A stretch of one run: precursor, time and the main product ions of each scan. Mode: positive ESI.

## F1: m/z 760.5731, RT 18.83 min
184.061 | 100; 185.089 | 26; 186.069 | 11

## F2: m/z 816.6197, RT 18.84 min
476.263 | 1; 629.646 | 4; 630.709 | 9; 631.618 | 48; 675.575 | 86; 718.600 | 2; 756.679 | 2; 758.620 | 100; 759.433 | 2; 773.587 | 2

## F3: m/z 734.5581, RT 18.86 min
184.060 | 100; 185.042 | 27; 186.076 | 10

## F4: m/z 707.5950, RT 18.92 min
125.000 | 2; 184.073 | 100; 185.077 | 25; 186.078 | 10

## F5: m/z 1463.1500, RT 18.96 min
687.570 | 1; 705.559 | 58; 706.185 | 1; 719.661 | 4; 758.535 | 98; 772.559 | 9; 843.697 | 1; 861.612 | 1; 882.692 | 2; 888.643 | 3; 941.613 | 100; 1404.128 | 2

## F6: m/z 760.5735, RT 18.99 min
184.074 | 100; 185.042 | 28; 186.079 | 10

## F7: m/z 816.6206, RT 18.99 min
630.576 | 2; 631.615 | 22; 675.520 | 21; 758.645 | 100; 760.607 | 2; 798.817 | 1

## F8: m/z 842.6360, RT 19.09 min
655.785 | 1; 656.577 | 4; 657.623 | 35; 701.692 | 7; 782.459 | 2; 783.625 | 11; 784.699 | 100

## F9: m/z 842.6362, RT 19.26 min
480.437 | 2; 558.076 | 2; 586.456 | 1; 655.646 | 6; 656.552 | 11; 657.593 | 75; 701.490 | 13; 756.115 | 1; 782.913 | 2; 783.665 | 13; 784.604 | 100; 824.659 | 1

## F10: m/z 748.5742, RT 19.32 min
184.041 | 100; 185.073 | 29; 186.060 | 11; 624.605 | 2

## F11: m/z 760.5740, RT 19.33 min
184.066 | 100; 185.031 | 27; 186.073 | 10

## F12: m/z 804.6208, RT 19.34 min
90.931 | 5; 105.922 | 5; 179.827 | 5; 179.985 | 8; 184.073 | 100; 343.195 | 42; 422.064 | 5; 441.000 | 6; 448.296 | 5; 457.203 | 69; 460.685 | 5; 475.214 | 24; 609.687 | 5; 660.114 | 5; 663.531 | 12; 673.469 | 6

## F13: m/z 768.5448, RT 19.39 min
95.085 | 2; 97.101 | 1; 109.101 | 2; 121.101 | 2; 135.117 | 1; 146.982 | 100; 149.132 | 1; 184.073 | 17; 203.180 | 1; 251.238 | 1; 265.252 | 2; 339.289 | 6; 340.292 | 7; 341.296 | 4; 441.238 | 2; 453.238 | 3; 563.504 | 49; 585.485 | 78; 626.523 | 2; 627.526 | 17; 709.478 | 28; 768.552 | 11

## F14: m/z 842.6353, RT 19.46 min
655.679 | 1; 656.605 | 1; 657.695 | 19; 701.557 | 100; 702.194 | 3; 783.648 | 2; 784.598 | 32

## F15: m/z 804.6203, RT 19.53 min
184.083 | 1; 605.696 | 7; 619.705 | 14; 663.581 | 53; 745.679 | 9; 746.643 | 100; 761.501 | 15

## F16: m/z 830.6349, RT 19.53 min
113.965 | 1; 119.086 | 1; 146.982 | 38; 184.073 | 7; 288.847 | 1; 351.251 | 1; 441.237 | 2; 465.883 | 1; 483.218 | 2; 515.253 | 4; 618.117 | 1; 625.519 | 18; 647.500 | 100; 771.492 | 17

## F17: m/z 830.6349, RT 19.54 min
645.621 | 4; 647.507 | 15; 689.568 | 2; 743.412 | 1; 771.438 | 100; 772.539 | 13; 787.528 | 2

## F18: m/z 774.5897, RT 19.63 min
184.057 | 100; 185.030 | 26; 186.052 | 6; 385.225 | 5; 390.253 | 12; 649.671 | 2; 650.593 | 3; 756.626 | 2

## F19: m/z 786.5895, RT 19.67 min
184.042 | 100; 185.048 | 21; 186.064 | 7; 727.499 | 1; 743.464 | 2

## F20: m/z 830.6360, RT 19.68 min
184.108 | 3; 516.056 | 2; 526.255 | 3; 547.335 | 2; 552.386 | 2; 625.546 | 2; 631.698 | 3; 643.711 | 4; 644.707 | 7; 645.671 | 22; 647.530 | 16; 675.699 | 2; 676.790 | 2; 689.447 | 19; 707.553 | 2; 743.609 | 5; 770.435 | 13; 771.555 | 100; 772.657 | 70; 787.425 | 34; 813.029 | 5; 813.725 | 2

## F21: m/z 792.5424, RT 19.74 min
91.054 | 2; 93.070 | 1; 95.085 | 3; 105.070 | 2; 107.085 | 1; 109.101 | 2; 119.085 | 2; 121.101 | 2; 123.117 | 1; 125.000 | 2; 131.086 | 1; 133.101 | 2; 135.117 | 1; 147.117 | 1; 184.073 | 100; 203.179 | 3; 264.268 | 4; 291.269 | 1; 330.279 | 2; 365.305 | 14; 607.556 | 2; 651.535 | 16

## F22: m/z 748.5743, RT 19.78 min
184.026 | 100; 185.024 | 28; 186.028 | 9; 266.308 | 1; 364.208 | 29; 385.287 | 9; 624.530 | 2; 730.476 | 5

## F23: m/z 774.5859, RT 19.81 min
184.082 | 55; 185.044 | 17; 186.009 | 6; 292.360 | 1; 385.270 | 34; 390.287 | 100; 508.334 | 1; 575.551 | 1; 633.579 | 4; 650.668 | 3; 716.482 | 10; 756.583 | 15

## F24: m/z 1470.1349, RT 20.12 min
734.667 | 60; 735.649 | 100; 736.633 | 54; 748.676 | 9; 749.653 | 15; 750.657 | 9; 820.767 | 2; 917.634 | 3; 918.702 | 6; 919.769 | 5; 1411.129 | 7

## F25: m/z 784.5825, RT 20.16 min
184.060 | 100; 528.394 | 1; 599.620 | 2; 600.545 | 5; 601.615 | 4; 723.598 | 4; 724.556 | 47; 725.616 | 21

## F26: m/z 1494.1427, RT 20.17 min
734.582 | 91; 748.577 | 14; 759.510 | 1; 760.582 | 100; 774.597 | 15; 819.682 | 1; 845.715 | 1; 917.624 | 6; 943.661 | 6; 1435.061 | 7

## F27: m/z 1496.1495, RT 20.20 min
734.586 | 57; 735.561 | 93; 736.584 | 45; 748.572 | 7; 749.619 | 14; 750.659 | 7; 760.577 | 60; 761.596 | 100; 762.591 | 52; 774.612 | 8; 775.604 | 14; 776.690 | 8; 846.660 | 1; 917.742 | 3; 918.699 | 4; 919.714 | 2; 943.629 | 2; 944.691 | 7; 945.730 | 4; 1436.234 | 2; 1437.124 | 10

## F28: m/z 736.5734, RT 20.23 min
184.017 | 100; 185.017 | 27; 186.005 | 11; 497.267 | 1; 498.322 | 1

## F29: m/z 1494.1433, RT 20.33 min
731.485 | 1; 732.533 | 2; 734.471 | 100; 748.520 | 14; 760.532 | 98; 761.496 | 4; 762.528 | 3; 763.558 | 1; 774.602 | 15; 819.599 | 1; 917.594 | 6; 943.551 | 8; 944.689 | 3; 945.682 | 3; 946.663 | 2; 1434.993 | 5

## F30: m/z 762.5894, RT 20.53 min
184.078 | 100; 185.076 | 31; 186.099 | 10; 378.416 | 2; 497.462 | 1

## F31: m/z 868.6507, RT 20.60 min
504.328 | 25; 560.422 | 2; 584.245 | 1; 586.320 | 10; 603.604 | 2; 683.540 | 22; 808.580 | 24; 809.791 | 5; 810.578 | 100; 811.309 | 2; 832.751 | 2; 851.480 | 1; 868.653 | 7

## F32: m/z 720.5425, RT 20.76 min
577.582 | 10; 578.645 | 22; 579.551 | 100

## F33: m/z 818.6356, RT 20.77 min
632.774 | 1; 633.654 | 13; 664.362 | 1; 677.562 | 100; 759.520 | 11; 760.582 | 19; 775.352 | 3

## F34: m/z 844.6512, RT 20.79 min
659.596 | 11; 703.600 | 100; 785.666 | 2; 786.645 | 37

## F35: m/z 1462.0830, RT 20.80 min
577.558 | 66; 603.566 | 100; 604.171 | 2; 717.446 | 3; 718.527 | 39; 742.842 | 2; 744.526 | 68; 745.129 | 3; 879.594 | 1

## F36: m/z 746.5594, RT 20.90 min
95.086 | 2; 135.117 | 1; 184.073 | 54; 185.077 | 7; 265.252 | 4; 266.256 | 4; 267.258 | 2; 308.295 | 2; 309.298 | 2; 340.294 | 2; 341.297 | 1; 603.531 | 9; 604.537 | 12; 605.541 | 100

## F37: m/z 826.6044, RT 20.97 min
109.101 | 2; 119.085 | 2; 147.855 | 2; 165.215 | 1; 181.083 | 1; 184.073 | 100; 185.077 | 21; 186.079 | 6; 203.180 | 3; 330.280 | 3; 341.305 | 25; 580.476 | 2; 585.322 | 1; 627.535 | 58; 628.509 | 2

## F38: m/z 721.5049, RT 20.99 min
184.151 | 27; 185.167 | 2; 434.285 | 1; 478.666 | 2; 531.516 | 3; 566.754 | 2; 576.158 | 1; 578.732 | 16; 579.631 | 23; 580.613 | 100; 582.001 | 3; 606.773 | 7; 663.782 | 6; 679.801 | 3; 691.425 | 3; 702.740 | 1; 703.720 | 3

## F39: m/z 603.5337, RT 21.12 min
134.998 | 9; 137.050 | 4; 149.048 | 8; 151.184 | 4; 153.104 | 5; 163.040 | 9; 165.190 | 4; 175.183 | 5; 177.129 | 4; 237.235 | 5; 245.262 | 5; 247.164 | 25; 263.164 | 19; 265.187 | 100; 267.218 | 9; 319.212 | 20; 321.241 | 18; 339.215 | 30; 347.242 | 4; 367.305 | 23; 529.531 | 21; 547.547 | 4

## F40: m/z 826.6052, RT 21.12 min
111.039 | 1; 125.000 | 3; 184.073 | 100; 185.077 | 20; 186.077 | 8; 205.784 | 1; 307.265 | 2; 309.283 | 1; 310.876 | 1; 341.305 | 10; 492.654 | 1; 550.611 | 1; 592.831 | 1; 627.534 | 20; 628.519 | 2; 730.623 | 1; 786.904 | 1

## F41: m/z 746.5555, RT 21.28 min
184.045 | 52; 185.032 | 9; 186.032 | 2; 505.367 | 2; 603.569 | 8; 604.595 | 14; 605.535 | 100; 728.641 | 1

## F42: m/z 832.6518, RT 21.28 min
96.030 | 5; 132.920 | 4; 132.927 | 4; 146.982 | 20; 184.073 | 64; 194.782 | 5; 240.061 | 6; 261.195 | 6; 291.127 | 5; 424.457 | 5; 484.185 | 6; 506.333 | 6; 541.313 | 5; 648.564 | 11; 649.575 | 100; 763.454 | 5; 773.562 | 28

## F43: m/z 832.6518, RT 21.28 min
183.991 | 3; 355.115 | 2; 467.379 | 1; 478.354 | 2; 506.425 | 1; 528.231 | 2; 647.579 | 3; 649.627 | 9; 665.234 | 1; 665.956 | 2; 689.471 | 2; 690.259 | 4; 691.634 | 23; 703.907 | 2; 745.597 | 4; 772.626 | 6; 773.571 | 100; 774.606 | 57; 775.530 | 1; 789.378 | 8; 815.699 | 1; 822.533 | 1

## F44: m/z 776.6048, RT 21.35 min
125.000 | 2; 184.073 | 100; 185.077 | 22; 186.078 | 7; 294.316 | 2; 385.274 | 13; 392.292 | 3

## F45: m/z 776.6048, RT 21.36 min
184.041 | 62; 185.046 | 15; 186.075 | 3; 294.367 | 2; 385.263 | 31; 392.277 | 100; 651.661 | 4; 652.589 | 7; 732.615 | 1; 758.571 | 16

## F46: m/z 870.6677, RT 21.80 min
478.316 | 16; 504.344 | 4; 506.402 | 2; 532.331 | 8; 560.416 | 4; 586.351 | 4; 605.472 | 2; 663.793 | 3; 685.562 | 73; 687.477 | 2; 729.741 | 3; 785.517 | 100; 786.636 | 5; 788.547 | 6; 810.613 | 34; 811.594 | 27; 812.593 | 91; 826.954 | 2; 827.662 | 2; 835.605 | 2; 853.594 | 2; 860.675 | 3

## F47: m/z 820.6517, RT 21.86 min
113.956 | 4; 184.073 | 100; 236.939 | 6; 257.866 | 5; 276.763 | 5; 296.103 | 7; 307.179 | 6; 319.369 | 5; 343.198 | 7; 442.907 | 5; 462.854 | 6; 583.959 | 5; 637.573 | 13; 657.565 | 6; 679.560 | 18; 697.272 | 5; 782.114 | 4

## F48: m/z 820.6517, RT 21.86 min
184.050 | 9; 373.247 | 1; 478.365 | 2; 506.522 | 5; 507.461 | 2; 528.204 | 3; 634.472 | 2; 635.625 | 8; 637.548 | 3; 665.361 | 5; 666.372 | 3; 677.917 | 7; 679.470 | 89; 692.022 | 2; 741.592 | 2; 760.808 | 7; 761.548 | 33; 762.576 | 100; 777.375 | 18; 784.706 | 1; 791.393 | 1; 802.542 | 2

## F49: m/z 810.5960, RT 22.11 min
146.982 | 83; 184.073 | 10; 467.253 | 4; 469.267 | 1; 506.360 | 1; 526.330 | 2; 605.551 | 42; 626.574 | 2; 627.532 | 100; 750.568 | 3; 751.525 | 65; 810.600 | 43

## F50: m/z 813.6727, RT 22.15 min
184.072 | 100; 185.099 | 23; 186.061 | 7; 530.306 | 1; 627.998 | 1; 628.668 | 8; 629.648 | 2; 630.749 | 2; 752.679 | 2; 753.590 | 17; 754.663 | 7; 793.965 | 1; 794.807 | 5; 795.719 | 18

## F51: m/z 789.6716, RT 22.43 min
183.999 | 100; 185.021 | 20; 186.020 | 5; 506.279 | 2; 665.536 | 1; 745.587 | 3; 746.479 | 4; 770.679 | 2; 771.693 | 6

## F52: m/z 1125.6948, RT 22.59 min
113.963 | 5; 153.943 | 4; 156.967 | 5; 176.162 | 5; 182.970 | 5; 216.215 | 4; 216.223 | 4; 259.028 | 5; 355.171 | 7; 435.998 | 5; 493.299 | 4; 555.996 | 5; 583.726 | 5; 638.562 | 6; 717.641 | 5; 787.330 | 39; 843.394 | 100; 899.456 | 93; 955.518 | 38; 1011.597 | 11; 1125.696 | 11

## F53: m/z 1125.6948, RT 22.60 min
602.754 | 2; 621.672 | 7; 639.493 | 2; 783.676 | 5; 795.917 | 2; 809.803 | 4; 831.622 | 2; 842.186 | 2; 843.439 | 8; 899.625 | 27; 945.762 | 2; 949.805 | 3; 955.553 | 100; 956.572 | 3; 963.766 | 2; 999.446 | 2; 1011.102 | 6; 1011.738 | 94; 1067.601 | 45; 1077.780 | 2; 1096.994 | 2; 1107.873 | 20

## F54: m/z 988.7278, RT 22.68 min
628.719 | 6; 646.613 | 65; 653.313 | 3; 664.585 | 7; 762.460 | 3; 801.805 | 3; 815.580 | 3; 821.740 | 7; 826.882 | 3; 844.763 | 5; 862.625 | 3; 882.524 | 3; 885.601 | 4; 886.712 | 6; 907.046 | 17; 912.600 | 3; 914.806 | 3; 920.728 | 6; 929.472 | 3; 935.807 | 5; 970.599 | 100; 971.616 | 18

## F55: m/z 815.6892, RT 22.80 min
184.018 | 100; 185.034 | 25; 186.036 | 9; 629.513 | 1; 630.575 | 11; 691.646 | 2; 755.589 | 1; 756.525 | 1; 772.580 | 1; 796.970 | 1; 797.699 | 12

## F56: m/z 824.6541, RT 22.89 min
184.032 | 100; 184.840 | 2; 538.418 | 2; 640.789 | 1; 641.712 | 2; 683.622 | 86; 764.594 | 19; 765.624 | 32

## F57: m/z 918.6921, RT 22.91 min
504.369 | 5; 520.386 | 2; 522.414 | 2; 652.469 | 2; 654.545 | 11; 733.711 | 11; 735.641 | 3; 815.615 | 4; 820.754 | 2; 822.679 | 2; 831.553 | 2; 833.801 | 5; 835.727 | 9; 836.688 | 100; 850.692 | 8; 855.731 | 3; 857.608 | 3; 858.560 | 35; 859.612 | 8; 860.572 | 2; 888.935 | 2; 900.894 | 3

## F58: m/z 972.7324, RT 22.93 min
612.793 | 2; 628.794 | 2; 629.936 | 5; 630.724 | 68; 631.800 | 1; 632.739 | 1; 647.748 | 4; 648.682 | 10; 694.723 | 1; 792.658 | 6; 810.740 | 4; 914.673 | 3; 954.805 | 100

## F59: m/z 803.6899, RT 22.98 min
120.966 | 4; 125.000 | 1; 145.998 | 1; 164.008 | 11; 184.073 | 100; 185.077 | 22; 186.078 | 7; 335.331 | 1; 442.306 | 3; 463.222 | 3; 464.226 | 2; 481.234 | 1; 640.575 | 2; 661.553 | 4; 662.557 | 8; 759.530 | 9; 760.533 | 21

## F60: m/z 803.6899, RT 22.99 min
183.998 | 52; 184.994 | 14; 186.000 | 3; 383.284 | 1; 442.274 | 13; 443.272 | 4; 463.163 | 3; 464.241 | 2; 481.183 | 6; 482.292 | 2; 506.283 | 1; 661.519 | 12; 662.535 | 18; 678.590 | 1; 679.550 | 9; 680.616 | 7; 759.494 | 75; 760.486 | 100; 761.170 | 1; 784.631 | 4; 785.699 | 6

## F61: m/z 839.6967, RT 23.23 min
184.014 | 100; 655.575 | 2; 656.672 | 3; 778.677 | 1; 779.684 | 11; 780.577 | 21; 821.684 | 26

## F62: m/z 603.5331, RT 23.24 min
135.053 | 9; 137.068 | 2; 149.080 | 8; 151.144 | 3; 153.115 | 2; 163.143 | 5; 165.149 | 4; 177.184 | 3; 191.177 | 3; 237.191 | 3; 247.242 | 26; 265.225 | 100; 275.248 | 1; 293.260 | 5; 303.301 | 3; 321.278 | 24; 323.321 | 4; 339.275 | 26; 511.510 | 4; 529.514 | 24; 547.594 | 8; 585.628 | 3

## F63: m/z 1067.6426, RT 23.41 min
843.393 | 3; 899.456 | 20; 955.518 | 100; 1011.581 | 13

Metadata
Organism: Homo sapiens
MS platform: LTQ Orbitrap Velos
Run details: material: cultured cells (lipid extract); method: positive ion mode lipidomics, LC-MS/MS; time: 48 h post infection; treatment: mock infection; strain: Huh7 cell line
Study: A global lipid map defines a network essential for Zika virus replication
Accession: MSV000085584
